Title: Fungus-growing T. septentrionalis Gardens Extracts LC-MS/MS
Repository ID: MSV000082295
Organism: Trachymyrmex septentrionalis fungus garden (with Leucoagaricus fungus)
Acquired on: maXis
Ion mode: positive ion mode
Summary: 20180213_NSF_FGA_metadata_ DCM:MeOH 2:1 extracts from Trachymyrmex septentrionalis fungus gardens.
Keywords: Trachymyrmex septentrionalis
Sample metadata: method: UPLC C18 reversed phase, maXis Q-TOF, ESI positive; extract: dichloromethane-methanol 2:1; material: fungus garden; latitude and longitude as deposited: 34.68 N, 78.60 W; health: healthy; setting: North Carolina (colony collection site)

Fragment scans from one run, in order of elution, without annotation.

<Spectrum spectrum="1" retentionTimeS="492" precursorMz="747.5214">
<mzs>123.1082 168.0620 176.9791 177.1821 187.0292 194.9398 194.9998 195.0402 196.0001 299.2476 327.2934 386.3267 419.2149 447.2332 551.4918 703.3227 745.1868 745.4549</mzs>
<intensities>0.16 0.13 0.13 0.12 0.12 0.17 1.00 0.25 0.14 0.19 0.18 0.16 0.16 0.23 0.24 0.12 0.13 0.21</intensities>
</Spectrum>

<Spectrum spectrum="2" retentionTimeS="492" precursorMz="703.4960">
<mzs>117.0703 164.0121 239.2379 299.2567 300.2605 327.0832 327.2827 453.2331 549.4925 550.5090 551.4918 565.4833 565.5347 579.3664 580.3825 699.9549 700.5104 703.5062</mzs>
<intensities>0.02 0.02 0.02 0.06 0.03 0.04 0.02 0.05 0.06 0.05 0.04 0.02 0.10 0.06 0.03 0.03 0.03 1.00</intensities>
</Spectrum>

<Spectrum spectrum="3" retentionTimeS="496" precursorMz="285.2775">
<mzs>97.0656 103.0702 107.0850 108.0883 135.1164 145.1024 145.1274 151.0973 162.1039 177.1652 185.1231 191.1600 197.1221 210.8742 217.1954 267.0531</mzs>
<intensities>0.80 0.94 0.94 0.95 0.67 1.00 0.79 0.86 0.56 0.75 0.58 0.63 0.72 0.38 0.65 0.45</intensities>
</Spectrum>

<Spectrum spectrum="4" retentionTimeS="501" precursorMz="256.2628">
<mzs>132.0797 137.0942 145.0773 159.1222 184.1292 195.0786 200.2029 212.1150 256.2634</mzs>
<intensities>0.11 0.05 0.08 0.09 0.08 0.05 0.05 0.06 1.00</intensities>
</Spectrum>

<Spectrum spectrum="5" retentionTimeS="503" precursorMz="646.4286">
<mzs>150.1196 207.1352 234.1456 244.1276 262.1296 262.1451 280.1531 298.1592 312.3258 313.3362 338.3368 414.2693 474.2950 534.3170 586.4160 587.3983 644.4269 646.4246</mzs>
<intensities>0.08 0.07 0.15 0.10 0.08 0.10 0.19 0.09 0.38 0.08 0.10 0.11 0.13 0.11 0.46 0.11 0.08 1.00</intensities>
</Spectrum>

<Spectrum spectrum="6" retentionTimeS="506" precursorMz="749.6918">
<mzs>194.9938 301.1388 364.3533 365.3674 386.3319 387.3283 388.3402 413.2633 414.2656 453.2084 746.4607</mzs>
<intensities>0.04 0.07 0.12 0.05 1.00 0.27 0.16 0.11 0.05 0.04 0.08</intensities>
</Spectrum>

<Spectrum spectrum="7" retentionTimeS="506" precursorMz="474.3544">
<mzs>128.0997 139.9545 151.1519 161.1262 167.9986 214.9881 252.1008 308.3040 309.3083 362.2339 363.1832 363.2289 385.2511 395.2546 411.3707 414.3133 472.3676 474.3534</mzs>
<intensities>0.10 0.10 0.08 0.09 0.08 0.07 0.07 0.08 0.07 0.58 0.08 0.10 0.08 0.08 0.08 0.07 0.08 1.00</intensities>
</Spectrum>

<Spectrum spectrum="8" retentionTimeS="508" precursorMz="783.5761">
<mzs>301.1356 393.2894 394.2969 413.2577 414.2684</mzs>
<intensities>0.07 1.00 0.24 0.53 0.14</intensities>
</Spectrum>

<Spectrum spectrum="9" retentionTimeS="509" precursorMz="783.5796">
<mzs>171.0136 174.0829 184.0736 217.0985 301.0927 301.1382 393.2906 394.3010 395.2898 413.2656 414.2720 415.2801 417.3294 421.2654 439.3254 448.2467 765.5336 780.5283</mzs>
<intensities>0.05 0.05 0.29 0.05 0.05 0.09 1.00 0.20 0.07 0.86 0.26 0.05 0.05 0.05 0.05 0.05 0.05 0.06</intensities>
</Spectrum>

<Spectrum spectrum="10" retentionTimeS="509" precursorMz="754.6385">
<mzs>149.0202 194.9900 195.0016 282.2747 364.3592 365.3649 393.3120 413.2620 414.2789 751.4787 752.4786</mzs>
<intensities>0.21 0.04 0.04 0.06 1.00 0.25 0.08 0.09 0.05 0.07 0.07</intensities>
</Spectrum>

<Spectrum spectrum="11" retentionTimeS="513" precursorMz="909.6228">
<mzs>126.0542 150.0499 156.0407 157.0464 168.0646 169.0659 195.0049 198.0512 206.0149 239.0368 248.0283 249.0438 266.0503 284.0545 323.0991 324.0988 341.1080 342.1097</mzs>
<intensities>0.12 0.18 0.66 0.10 0.69 0.10 0.08 0.78 0.21 0.09 0.26 0.08 0.23 0.50 1.00 0.12 0.92 0.19</intensities>
</Spectrum>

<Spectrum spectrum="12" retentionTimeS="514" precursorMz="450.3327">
<mzs>109.0891 124.0786 126.0525 134.0495 136.0849 165.0731 168.0108 168.0695 171.0615 180.0690 191.1588 193.1062 352.2327 365.3175 368.2513 369.2042 369.2620 374.2219</mzs>
<intensities>0.16 0.14 0.14 0.20 0.15 0.14 0.14 0.38 0.14 0.14 0.14 0.18 0.21 0.14 1.00 0.14 0.39 0.17</intensities>
</Spectrum>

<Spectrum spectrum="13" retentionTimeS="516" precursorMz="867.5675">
<mzs>117.0730 150.0539 156.0409 168.0667 180.0444 184.0741 186.0800 198.0533 199.0506 248.0358 266.0470 284.0565 305.0504 305.0951 323.1071 341.1255 342.1201 865.5175</mzs>
<intensities>0.08 0.21 0.68 0.81 0.07 0.12 0.10 1.00 0.10 0.33 0.30 0.47 0.08 0.11 0.61 0.77 0.16 0.12</intensities>
</Spectrum>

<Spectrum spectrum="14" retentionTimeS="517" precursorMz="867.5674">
<mzs>126.0574 150.0597 156.0431 168.0657 184.0740 198.0524 248.0319 266.0428 284.0559 285.0393 305.0899 309.0838 323.1034 324.1019 327.1028 341.1166 342.1223 364.3706</mzs>
<intensities>0.15 0.36 0.52 0.66 0.09 0.58 0.26 0.22 0.50 0.10 0.20 0.07 0.95 0.13 0.07 1.00 0.13 0.07</intensities>
</Spectrum>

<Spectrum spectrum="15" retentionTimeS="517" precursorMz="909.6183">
<mzs>126.0549 150.0634 156.0442 168.0665 169.0673 195.0023 198.0509 199.0556 206.0265 248.0335 266.0382 284.0495 305.0884 323.1042 324.1087 341.1064 342.1010 906.5482</mzs>
<intensities>0.09 0.07 0.57 0.39 0.14 0.08 0.40 0.09 0.12 0.10 0.16 0.44 0.07 0.68 0.11 1.00 0.10 0.07</intensities>
</Spectrum>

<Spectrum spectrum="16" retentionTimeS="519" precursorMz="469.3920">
<mzs>119.0889 125.0603 164.1660 219.1212 219.1753 228.9238 231.0845 244.0993 255.2253 297.3226 301.1954 307.2625 347.1758 364.3627 439.3494 452.4044 466.3354 469.3929</mzs>
<intensities>0.05 0.05 0.04 0.04 0.04 0.05 0.06 0.05 0.04 0.04 0.04 0.04 0.04 0.08 0.04 0.04 0.04 1.00</intensities>
</Spectrum>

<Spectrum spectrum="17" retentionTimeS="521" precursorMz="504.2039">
<mzs>111.0704 161.1248 175.1017 177.1732 184.0714 191.1329 191.1583 239.0957 251.0386 251.0737 293.1486 309.1906 330.1167 355.1921 356.1023 378.1696 402.2480 448.0465</mzs>
<intensities>0.19 0.14 0.46 0.13 0.19 0.26 0.20 0.13 1.00 0.40 0.16 0.13 0.18 0.13 0.17 0.16 0.14 0.14</intensities>
</Spectrum>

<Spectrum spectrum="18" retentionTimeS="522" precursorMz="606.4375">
<mzs>117.0667 149.0925 192.0671 258.1482 262.1448 276.1580 277.1636 280.1527 304.1545 305.1559 322.1667 323.1752 388.2900 434.2893 435.2914 546.4249 606.4451</mzs>
<intensities>0.04 0.04 0.05 0.06 0.06 0.27 0.11 0.05 0.25 0.06 1.00 0.17 0.05 0.33 0.10 0.07 0.09</intensities>
</Spectrum>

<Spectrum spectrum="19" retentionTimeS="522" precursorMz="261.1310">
<mzs>150.0357 179.0978 191.0733 200.1328 203.0298 210.8670 220.1133 258.2798 261.1326</mzs>
<intensities>0.16 0.15 0.08 0.07 0.10 0.08 0.11 0.05 1.00</intensities>
</Spectrum>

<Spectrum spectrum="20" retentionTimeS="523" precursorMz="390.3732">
<mzs>97.0683 98.0978 119.0835 128.1502 130.1581 149.0264 167.9958 175.1461 177.9222 182.1448 196.1657 231.1891 266.2235 273.2527 292.2070 308.2921 388.2559 388.3604</mzs>
<intensities>0.50 0.43 0.41 0.39 0.45 0.68 1.00 0.45 0.40 0.44 0.44 0.39 0.41 0.42 0.41 0.61 0.43 0.53</intensities>
</Spectrum>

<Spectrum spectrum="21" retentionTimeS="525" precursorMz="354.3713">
<mzs>102.0932 199.9653 270.2762 271.2783 284.2923 285.2965 352.3542 354.3688</mzs>
<intensities>0.02 0.03 0.08 0.02 0.38 0.10 0.03 1.00</intensities>
</Spectrum>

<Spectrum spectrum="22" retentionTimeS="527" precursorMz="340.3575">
<mzs>102.0909 130.1547 131.1576 228.2298 256.2642 257.2591 284.2888 285.2936 338.3398 340.3539</mzs>
<intensities>0.01 0.11 0.01 0.06 0.16 0.04 0.23 0.03 0.11 1.00</intensities>
</Spectrum>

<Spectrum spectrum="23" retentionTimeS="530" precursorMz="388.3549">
<mzs>109.0187 121.0379 149.0211 166.9760 169.0944 171.1204 193.1817 207.1133 304.1504 304.1906 304.2411 305.1559 305.2164 306.1415 371.1219 386.2346 386.3035 388.3526</mzs>
<intensities>0.17 0.20 0.23 0.29 0.26 0.20 0.21 0.18 1.00 0.39 0.31 0.54 0.19 0.19 0.20 0.54 0.18 0.92</intensities>
</Spectrum>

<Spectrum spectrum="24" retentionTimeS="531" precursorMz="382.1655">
<mzs>165.9769 166.9831 199.9637 200.9697 201.9606</mzs>
<intensities>0.24 0.18 1.00 0.10 0.12</intensities>
</Spectrum>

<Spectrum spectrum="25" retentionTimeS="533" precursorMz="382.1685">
<mzs>165.9760 166.9835 199.9646 200.9677 201.9622</mzs>
<intensities>0.24 0.18 1.00 0.11 0.13</intensities>
</Spectrum>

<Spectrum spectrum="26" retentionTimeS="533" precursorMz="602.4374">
<mzs>109.1033 169.9963 218.1241 243.0966 329.1297 329.1635 378.1975 416.2286 435.2275 488.2648 488.3051 489.3155 490.3285 491.3182 493.2566 546.3945 600.4316 602.4464</mzs>
<intensities>0.04 0.03 0.03 0.03 0.03 0.03 0.05 0.05 0.03 0.03 0.10 0.04 0.28 0.13 0.04 0.04 0.17 1.00</intensities>
</Spectrum>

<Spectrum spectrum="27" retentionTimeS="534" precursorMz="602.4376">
<mzs>117.0760 141.0502 231.1968 249.0689 279.2244 282.1375 378.1891 379.2052 434.2220 435.2202 488.3067 490.3046 491.2957 491.3447 545.9056 600.3934 600.4281 602.4296</mzs>
<intensities>0.05 0.05 0.04 0.04 0.05 0.05 0.05 0.04 0.05 0.04 0.09 0.27 0.09 0.08 0.04 0.10 0.06 1.00</intensities>
</Spectrum>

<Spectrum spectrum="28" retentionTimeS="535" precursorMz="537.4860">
<mzs>109.0985 130.1527 185.1346 215.1447 240.1513 253.0450 254.0461 256.1815 282.2769 309.1062 311.1104 318.7867 363.7851 365.1625 366.1674 497.2856 499.3037 522.4180</mzs>
<intensities>0.17 0.19 0.16 0.20 0.17 0.97 0.21 0.19 0.26 1.00 0.24 0.39 0.18 0.44 0.21 0.17 0.25 0.16</intensities>
</Spectrum>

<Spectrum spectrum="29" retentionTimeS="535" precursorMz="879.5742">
<mzs>108.0489 142.0229 150.0572 151.0820 168.0667 184.0352 193.1020 231.0501 248.0370 249.0606 266.0443 284.0493 291.0710 292.0762 309.0757 327.1007 419.2223 877.4801</mzs>
<intensities>0.14 0.16 0.16 0.13 1.00 0.75 0.33 0.20 0.25 0.43 0.76 0.61 0.66 0.14 0.51 0.31 0.14 0.17</intensities>
</Spectrum>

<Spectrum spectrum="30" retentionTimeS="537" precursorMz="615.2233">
<mzs>132.0873 133.1108 141.0927 147.1187 167.9898 168.0439 169.0009 169.9568 169.9904 175.1532 176.0313 178.9943 225.0260 448.1581 448.2359 449.2397 450.1978 450.2292</mzs>
<intensities>0.08 0.07 0.08 0.08 1.00 0.11 0.12 0.07 0.17 0.07 0.07 0.07 0.08 0.08 0.68 0.20 0.09 0.09</intensities>
</Spectrum>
